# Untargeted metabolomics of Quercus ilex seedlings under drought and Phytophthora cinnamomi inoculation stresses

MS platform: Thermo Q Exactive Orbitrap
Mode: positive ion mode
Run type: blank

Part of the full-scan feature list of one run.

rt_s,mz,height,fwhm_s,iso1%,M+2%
29,177.0073,5.0e5,3,-,-
29,407.1154,4.7e5,1,-,-
29,95.0490,4.6e5,2,-,-
29,279.0472,4.3e5,2,-,-
29,238.1281,4.0e5,1,-,-
29,325.1125,3.7e5,1,-,-
29,343.9586,3.2e5,2,-,-
29,223.9973,2.8e5,3,-,-
29,121.0282,2.8e5,3,-,-
29,306.0030,2.3e5,1,-,-
30,154.0441,9.4e5,2,-,-
30,163.0598,8.4e5,176,-,-
30,217.0679,7.6e5,2,-,-
30,202.1798,5.0e5,1,-,-
30,88.1119,4.5e5,1,-,-
30,136.0616,3.4e5,2,-,-
30,224.1277,2.3e5,1,-,-
30,212.1125,2.2e5,3,-,-
30,171.0652,2.0e5,31,-,-
30,122.9736,1.0e6,37,-,-
30,158.1537,5.2e5,2,-,-
30,105.9709,3.6e5,33,-,-
30,139.0500,3.3e5,1,-,-
30,166.1224,2.7e5,1,-,-
30,130.0861,2.6e5,2,-,-
30,135.0438,2.2e5,3,-,-
30,144.0653,2.0e5,314,-,-
30,210.1121,6.7e5,2,-,-
30,118.1224,4.9e5,2,-,-
30,208.1329,4.5e5,2,-,-
30,217.1040,4.0e5,5,-,-
30,133.0606,3.0e5,4,-,-
30,151.0962,3.0e5,9,-,-
30,108.0806,2.7e5,2,-,-
30,236.1277,2.4e5,2,-,-
30,313.9244,2.3e5,7,-,-
30,126.0548,2.1e5,215,-,-
31,178.1223,1.9e6,2,11,-
31,131.0102,1.7e6,8,-,-
31,127.9791,1.5e6,5,-,-
31,136.9893,1.3e6,4,-,-
31,192.1379,9.9e5,3,13,-
31,171.0331,5.7e5,11,-,-
31,119.9866,5.2e5,4,-,-
31,151.0049,4.0e5,3,-,-
31,149.0231,3.6e5,16,-,-
31,130.9648,3.3e5,4,-,-
31,201.0234,3.0e5,10,-,-
31,240.1801,2.9e5,3,-,-
31,247.9739,2.7e5,7,-,-
31,160.0052,2.3e5,3,-,-
31,86.9525,2.2e5,7,-,-
31,182.0233,2.1e5,3,-,-
31,129.9795,8.7e5,6,-,-
31,163.9873,2.1e5,5,-,-
31,122.0962,2.1e5,3,-,-
31,174.0319,2.1e5,11,-,-
31,130.9873,1.2e6,7,-,-
31,149.0119,1.1e6,5,-,-
31,132.9828,4.1e5,6,-,-
32,158.0122,2.4e5,5,-,-
32,134.9962,1.5e6,6,-,-
32,125.9860,6.0e5,10,-,-
32,174.0284,4.0e5,13,-,-
32,172.0322,5.5e5,11,-,-
32,175.0253,4.2e5,10,-,-
33,238.9790,6.7e5,10,-,-
33,227.9561,2.9e5,5,-,-
33,200.9831,2.2e5,6,-,-
34,116.0105,5.0e5,21,-,-
35,112.9996,3.1e5,65,-,-
35,176.9612,2.8e5,27,-,-
35,304.9297,2.4e5,7,-,-
35,111.0231,1.8e6,148,-,-
35,120.9806,8.9e5,8,-,-
36,281.8984,7.7e5,105,-,-
36,445.8258,5.4e5,185,-,-
36,153.9920,4.2e5,17,-,-
36,224.9634,7.7e5,126,-,-
37,90.9475,1.0e6,143,-,-
37,197.9007,2.0e5,20,-,-
37,108.9581,4.4e5,134,-,-
37,227.9317,2.6e5,138,-,-
37,247.9376,5.4e5,131,-,-
37,219.9426,2.4e5,15,-,-
37,199.9431,1.9e5,15,-,-
38,201.9321,1.0e6,17,-,-
38,100.9882,4.6e5,169,-,-
38,347.8489,3.5e5,127,-,-
38,267.8827,3.0e5,14,-,-
38,144.0010,2.4e5,17,-,-
39,168.0131,3.5e5,8,-,-
39,231.9327,3.1e5,11,-,-
39,119.0337,2.6e5,19,-,-
39,187.9164,2.2e5,12,-,-
40,158.9765,3.2e5,12,-,-
40,196.9608,1.5e6,23,-,-
40,217.9537,2.3e5,13,-,-
40,118.9424,9.2e5,16,-,-
41,115.0388,8.1e5,99,-,-
